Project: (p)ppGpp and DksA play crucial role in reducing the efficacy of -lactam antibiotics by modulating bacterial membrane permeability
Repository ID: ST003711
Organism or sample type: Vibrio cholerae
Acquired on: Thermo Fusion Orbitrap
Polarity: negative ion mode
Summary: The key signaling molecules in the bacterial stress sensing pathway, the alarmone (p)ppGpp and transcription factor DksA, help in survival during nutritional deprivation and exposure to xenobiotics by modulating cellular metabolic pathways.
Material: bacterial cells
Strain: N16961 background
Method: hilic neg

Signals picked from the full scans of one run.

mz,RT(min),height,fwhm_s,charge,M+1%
112.896,6.67,7.0e3,30,-,-
135.031,6.67,6.8e3,20,-,-
100.004,6.67,5.2e3,30,-,-
274.141,6.67,5.2e3,9,-,-
215.010,6.67,4.7e3,44,-,-
341.109,6.70,3.1e4,9,-,-
161.045,6.70,3.0e4,11,-,-
601.139,6.70,2.8e4,9,-,-
549.168,6.70,2.2e4,9,-,-
661.161,6.70,1.8e4,11,-,-
150.002,6.70,1.2e4,67,-,-
637.116,6.70,9.8e3,7,-,-
462.771,6.70,8.4e3,28,-,-
383.120,6.70,7.3e3,7,-,-
135.895,6.70,7.0e3,50,-,-
737.072,6.70,6.5e3,7,-,-
416.215,6.70,6.2e3,12,-,-
456.698,6.70,6.1e3,30,-,-
119.025,6.70,5.8e3,39,-,-
388.838,6.73,1.9e4,34,-,-
94.925,6.73,1.8e4,32,-,-
117.056,6.73,9.0e3,106,-,-
268.814,6.73,6.7e3,27,-,-
454.701,6.73,5.9e3,28,-,-
169.087,6.73,5.3e3,18,-,-
345.178,6.76,2.2e4,9,-,-
486.815,6.76,1.3e4,28,-,-
420.721,6.76,8.7e3,32,-,-
266.817,6.76,8.2e3,30,-,-
360.823,6.76,6.6e3,27,-,-
110.036,6.76,6.5e3,46,-,-
215.033,6.76,6.2e3,30,-,-
404.747,6.76,6.1e3,30,-,-
294.179,6.76,5.8e3,46,-,-
156.001,6.76,5.8e3,34,-,-
274.887,6.76,5.7e3,30,-,-
291.027,6.76,5.7e3,25,-,-
167.983,6.76,5.6e3,34,-,-
213.186,6.76,5.5e3,44,-,-
318.768,6.76,5.1e3,14,-,-
368.854,6.76,5.1e3,14,-,-
358.721,6.76,4.9e3,25,-,-
96.960,6.76,4.9e3,18,-,-
298.932,6.76,4.8e3,27,-,-
502.789,6.79,1.1e4,32,-,-
330.815,6.79,7.3e3,21,-,-
123.028,6.79,6.6e3,53,-,-
440.724,6.79,5.7e3,27,-,-
470.841,6.79,5.5e3,27,-,-
372.864,6.79,5.2e3,25,-,-
265.148,6.79,5.1e3,39,-,-
92.928,6.82,2.8e4,34,-,-
273.032,6.82,1.8e4,11,-,-
297.244,6.82,8.0e3,55,-,-
171.066,6.82,6.1e3,55,-,-
526.769,6.82,5.9e3,23,-,-
622.749,6.82,5.8e3,25,-,-
143.991,6.82,5.3e3,23,-,-
173.082,6.82,5.1e3,25,-,-
326.111,6.82,4.9e3,16,-,-
109.041,6.85,1.5e4,39,-,-
176.843,6.85,1.5e4,41,-,-
174.992,6.85,1.2e4,37,-,-
135.921,6.85,1.1e4,32,-,-
180.840,6.85,1.1e4,39,-,-
524.772,6.85,7.7e3,34,-,-
344.849,6.85,7.3e3,21,-,-
94.980,6.85,6.4e3,35,-,-
396.909,6.85,6.3e3,25,-,-
408.828,6.85,5.5e3,12,-,-
106.041,6.88,1.9e4,39,-,-
178.843,6.88,1.5e4,41,-,-
91.030,6.88,1.2e4,51,-,-
391.021,6.88,1.0e4,69,-,-
510.860,6.88,9.2e3,34,-,-
112.023,6.88,6.7e3,44,-,-
78.919,6.88,6.0e3,34,-,-
173.118,6.88,5.1e3,43,-,-
452.836,6.88,5.1e3,30,-,-
189.088,6.91,3.9e4,9,-,-
725.236,6.91,3.6e4,9,1,32
701.192,6.91,1.7e4,9,-,-
763.192,6.91,1.4e4,7,-,-
131.071,6.91,1.0e4,112,-,-
270.916,6.91,7.7e3,18,-,-
584.793,6.91,7.5e3,28,-,-
160.911,6.91,7.0e3,41,-,-
93.009,6.91,6.9e3,34,-,-
279.233,6.91,6.3e3,50,-,-
102.957,6.91,6.2e3,28,-,-
578.719,6.91,5.9e3,25,-,-
92.025,6.91,5.7e3,50,-,-
135.971,6.91,5.6e3,11,-,-
320.747,6.91,5.0e3,20,-,-
682.770,6.91,4.9e3,18,-,-
144.111,6.94,3.7e4,34,-,-
118.969,6.94,2.2e4,28,-,-
136.040,6.94,7.7e3,30,-,-
480.742,6.94,7.3e3,30,-,-
560.748,6.94,6.6e3,12,-,-
